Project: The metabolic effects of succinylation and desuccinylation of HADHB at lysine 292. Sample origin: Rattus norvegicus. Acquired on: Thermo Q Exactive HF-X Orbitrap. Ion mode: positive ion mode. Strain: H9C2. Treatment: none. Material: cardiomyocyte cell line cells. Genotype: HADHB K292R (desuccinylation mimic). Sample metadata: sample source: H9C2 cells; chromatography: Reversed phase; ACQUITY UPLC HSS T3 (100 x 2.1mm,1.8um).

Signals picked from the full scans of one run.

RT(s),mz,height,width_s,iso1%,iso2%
431,188.1643,8.1e5,23,-,-
432,410.3466,9.8e6,7,-,-
432,678.4759,9.8e6,4,-,-
432,358.3683,9.5e6,13,-,-
432,503.3515,6.4e6,5,-,-
432,366.3198,4.3e6,4,-,-
432,459.3282,3.5e6,7,25,-
432,524.3702,3.0e6,8,-,-
432,349.2954,2.8e6,5,-,-
432,415.3034,2.3e6,6,-,-
432,481.3724,1.5e6,3,-,-
432,437.3485,1.2e6,4,-,-
432,546.3980,7.4e6,4,-,-
432,948.7183,6.4e6,8,55,20
432,458.3473,1.9e6,4,-,-
432,316.2302,1.5e6,13,-,-
433,502.3719,2.5e6,5,-,-
433,523.2487,1.6e6,5,-,-
434,502.3182,9.8e6,4,27,-
434,904.6991,6.2e6,8,-,-
434,530.3497,3.2e6,4,48,-
434,661.4950,2.1e6,5,-,-
434,887.6484,1.8e6,5,-,-
434,849.6243,1.3e6,10,-,-
434,595.3733,9.7e5,8,-,-
434,469.3604,8.6e5,4,-,-
435,336.3111,7.2e6,9,19,-
435,588.3874,3.9e6,5,36,-
435,447.3212,3.3e6,6,-,-
435,621.4148,1.6e6,9,-,-
435,132.0994,9.6e5,5,-,-
435,111.3259,9.0e5,8,-,-
435,440.3012,1.8e6,6,-,-
435,720.5309,1.4e6,8,-,-
435,862.6801,1.3e6,5,-,-
435,535.3727,1.2e6,7,-,-
435,146.1106,9.4e5,5,-,-
435,121.3442,8.3e5,7,-,-
436,905.6937,3.6e6,8,28,-
436,284.2943,3.0e6,6,-,-
436,440.4145,2.0e6,5,-,-
436,397.3670,8.4e5,5,-,-
437,482.3688,2.4e6,6,-,-
437,774.5488,1.6e6,10,-,-
437,419.2610,8.1e5,4,-,-
438,860.6727,9.9e6,7,52,-
438,342.3368,4.9e6,22,-,-
438,438.3433,2.8e6,4,-,-
438,174.1487,1.2e6,27,-,-
438,368.3528,1.1e6,7,-,-
438,496.3403,1.0e6,8,-,-
438,340.3197,9.4e5,7,-,-
438,805.5563,8.1e5,6,-,-
438,759.5676,8.4e6,8,-,-
438,908.6554,7.3e6,5,55,21
438,86.0970,5.8e6,38,-,-
438,952.6818,3.1e6,4,71,-
438,88.1126,1.5e6,31,-,-
438,768.5561,1.1e6,5,-,-
438,390.3365,9.4e5,8,-,-
438,885.5519,9.0e5,4,-,-
439,825.5569,3.0e6,5,-,-
439,725.5525,1.6e6,8,-,-
439,869.5768,1.3e6,3,-,-
439,91.1757,9.8e5,4,-,-
439,280.2639,8.3e5,3,-,-
440,797.5054,3.6e6,5,-,-
440,841.5231,1.9e6,4,52,-
440,86.2838,1.7e6,4,-,-
440,79.9902,1.4e6,22,-,-
440,104.1194,1.3e6,14,-,-
441,753.4799,6.8e6,4,-,-
441,81.3923,3.4e6,5,-,-
441,482.3237,3.1e6,7,27,-
441,716.5537,2.5e6,3,-,-
441,750.5371,2.3e6,13,-,-
441,81.5040,1.7e6,5,-,-
441,428.3736,1.6e6,9,36,-
441,837.5648,1.2e6,3,-,-
441,183.1320,9.9e5,5,-,-
441,81.5071,7.5e5,6,-,-
441,76.5005,4.7e6,5,-,-
441,76.5034,2.6e6,5,-,-
441,651.4560,1.9e6,5,-,-
441,76.6120,1.8e6,4,-,-
441,172.1254,1.4e6,5,-,-
441,702.5516,1.3e6,3,-,-
441,76.6148,8.5e5,4,-,-
441,161.3703,7.4e5,3,-,-
442,366.3197,3.3e6,3,-,-
442,672.5240,2.9e6,5,-,-
442,431.3926,1.9e6,15,-,-
442,161.1191,1.8e6,5,-,-
442,161.1275,1.3e6,5,-,-
443,628.5034,2.9e6,6,40,-
443,701.5631,2.6e6,4,-,-
443,150.1129,1.6e6,5,-,-
443,627.4703,1.2e6,5,-,-
443,146.1107,7.6e5,5,-,-
444,583.4381,3.1e6,5,-,-
444,139.1066,2.0e6,5,-,-
444,150.1204,1.1e6,5,-,-
444,539.4178,7.1e6,5,-,-
444,584.4783,4.2e6,6,35,-
444,139.1133,1.3e6,5,-,-
444,128.1066,1.3e6,5,-,-
444,117.0997,8.4e5,8,-,-
445,407.3381,7.8e6,5,26,-
445,540.4520,7.6e6,5,36,-
445,526.4304,4.4e6,5,42,-
445,570.4598,2.7e6,5,-,-
445,128.1005,2.0e6,5,-,-
445,117.0943,1.1e6,5,-,-
445,128.3516,7.8e5,3,-,-
446,496.4220,7.4e6,4,35,-
446,482.4027,4.6e6,4,30,-
446,452.3965,3.4e6,5,25,-
446,445.2885,2.9e6,5,-,-
446,319.2847,2.4e6,5,33,-
446,438.3782,1.5e6,5,-,-
446,679.4584,1.3e6,3,-,-
446,695.4296,9.5e5,5,-,-
446,632.4862,8.2e5,5,-,-
446,138.1029,7.6e5,13,-,-
447,380.3368,3.9e6,11,24,-
447,363.3092,2.5e6,5,19,-
447,591.4081,2.5e6,5,-,-
447,341.2655,2.3e6,5,-,-
447,385.2939,2.0e6,5,-,-
447,781.5522,1.7e6,8,-,-
447,547.3794,1.6e6,5,-,-
447,651.4094,1.5e6,4,-,-
447,104.0986,1.4e6,7,-,-
448,124.0869,1.0e7,2,-,-
448,777.5672,6.3e6,9,34,-
448,832.5907,8.7e5,8,-,-
448,503.3534,8.1e5,4,-,-
448,378.3218,7.9e5,4,-,-
448,724.5300,1.6e6,13,-,-
448,445.3176,7.7e5,5,-,-
449,524.3697,2.8e6,9,37,-
449,767.5737,8.8e5,11,-,-
449,794.5498,8.0e5,4,-,-
450,966.6922,3.7e6,5,52,15
450,922.6641,8.3e6,5,58,18
450,701.5636,2.1e6,7,-,-
450,899.5636,1.8e6,4,-,-
450,943.5912,8.0e5,4,-,-
450,110.0714,8.0e5,17,-,-
451,839.5727,4.4e6,5,47,-
451,855.5436,3.0e6,5,47,-
451,883.5885,2.0e6,5,-,-
451,884.6044,1.0e6,3,-,-
451,92.7330,9.2e5,5,-,-
452,795.5386,9.6e6,4,-,-
452,811.5177,5.4e6,5,46,19
452,87.8412,1.6e6,5,-,-
452,256.2639,1.0e6,5,-,-
452,87.9528,8.2e5,5,-,-
452,87.8447,8.1e5,5,-,-
453,767.4937,8.9e6,4,40,15
453,82.9494,2.3e6,4,-,-
453,82.9526,1.2e6,5,-,-
454,723.4670,1.0e7,6,34,16
454,78.0578,3.2e6,4,-,-
454,705.5289,1.8e6,4,-,-
454,78.0608,1.6e6,4,-,-
454,104.0990,1.5e6,26,-,-
454,78.1694,1.2e6,4,-,-
454,175.6285,8.8e5,5,-,-
454,503.3349,8.3e5,8,-,-
454,679.4395,6.6e6,6,42,17
454,686.5420,1.8e6,5,42,-
454,672.5255,1.1e6,4,-,-
454,716.5507,1.0e6,8,-,-
455,635.4148,2.4e6,7,34,-
455,591.3854,1.4e6,7,33,-
455,547.3585,1.2e6,7,39,-
455,642.5170,9.5e5,3,-,-
455,718.5316,8.9e5,8,-,-
456,482.4032,8.0e6,7,26,-
456,619.4405,7.3e6,6,35,8
456,438.3775,4.8e6,7,24,-
456,445.4072,3.3e6,30,33,-
456,531.3855,3.3e6,6,25,-
456,575.4133,3.1e6,6,32,-
456,394.3524,2.3e6,11,24,-
457,487.3602,3.4e6,7,26,-
457,282.2791,2.2e6,5,18,-
457,753.4629,7.6e5,5,31,-
458,649.4517,3.9e6,5,41,-
458,749.5199,2.3e6,10,-,-
458,737.4973,1.2e6,7,53,-
459,605.4250,5.3e6,6,31,7
459,693.4742,2.4e6,5,-,-
459,507.4395,7.5e5,6,30,-
460,561.3981,6.3e6,6,36,8
460,399.3083,1.6e6,8,-,-
460,473.3428,8.8e6,8,26,5
460,517.3690,7.5e6,7,31,7
